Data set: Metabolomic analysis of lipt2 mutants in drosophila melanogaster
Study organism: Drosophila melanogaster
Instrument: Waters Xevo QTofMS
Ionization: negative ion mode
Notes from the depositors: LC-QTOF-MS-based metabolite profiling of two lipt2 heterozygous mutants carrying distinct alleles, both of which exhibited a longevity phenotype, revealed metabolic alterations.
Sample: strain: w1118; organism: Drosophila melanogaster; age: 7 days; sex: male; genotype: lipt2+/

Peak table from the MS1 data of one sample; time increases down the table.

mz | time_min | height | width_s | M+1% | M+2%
143.020 | 15.13 | 7.1e0 | 3 | - | -
115.038 | 15.13 | 6.1e0 | 4 | - | -
329.274 | 15.14 | 8.6e0 | 7 | - | -
223.018 | 15.16 | 9.1e0 | 7 | - | -
168.989 | 15.16 | 9.1e0 | 6 | - | -
110.977 | 15.18 | 1.3e1 | 4 | - | -
135.044 | 15.18 | 6.1e0 | 5 | - | -
99.008 | 15.19 | 1.4e1 | 8 | - | -
104.949 | 15.20 | 7.4e0 | 7 | - | -
182.989 | 15.21 | 9.1e0 | 4 | - | -
234.983 | 15.21 | 6.1e0 | 5 | - | -
832.454 | 15.22 | 1.2e1 | 4 | - | -
113.985 | 15.22 | 1.1e1 | 17 | - | -
231.866 | 15.22 | 6.1e0 | 4 | - | -
253.223 | 15.23 | 7.1e0 | 6 | - | -
197.005 | 15.25 | 1.3e1 | 10 | - | -
200.174 | 15.25 | 9.1e0 | 6 | - | -
101.021 | 15.27 | 5.1e0 | 7 | - | -
125.045 | 15.28 | 1.1e1 | 6 | - | -
599.420 | 15.28 | 6.6e0 | 7 | - | -
91.007 | 15.29 | 1.4e1 | 10 | - | -
228.207 | 15.30 | 3.0e0 | 10 | - | -
280.237 | 15.32 | 1.4e1 | 9 | - | -
99.002 | 15.32 | 1.2e1 | 6 | - | -
285.268 | 15.32 | 8.1e0 | 5 | - | -
105.019 | 15.32 | 7.1e0 | 19 | - | -
234.983 | 15.33 | 9.1e0 | 4 | - | -
166.990 | 15.33 | 7.1e0 | 2 | - | -
262.976 | 15.33 | 6.1e0 | 9 | - | -
142.966 | 15.33 | 5.1e0 | 5 | - | -
227.204 | 15.34 | 1.4e1 | 5 | - | -
307.225 | 15.34 | 1.0e1 | 4 | - | -
282.255 | 15.34 | 9.1e0 | 8 | - | -
307.016 | 15.35 | 8.1e0 | 6 | - | -
197.002 | 15.36 | 1.3e1 | 10 | - | -
131.948 | 15.36 | 1.0e1 | 8 | - | -
445.351 | 15.36 | 8.1e0 | 5 | - | -
117.054 | 15.36 | 5.1e0 | 6 | - | -
535.402 | 15.37 | 5.1e0 | 8 | - | -
73.023 | 15.37 | 5.1e0 | 5 | - | -
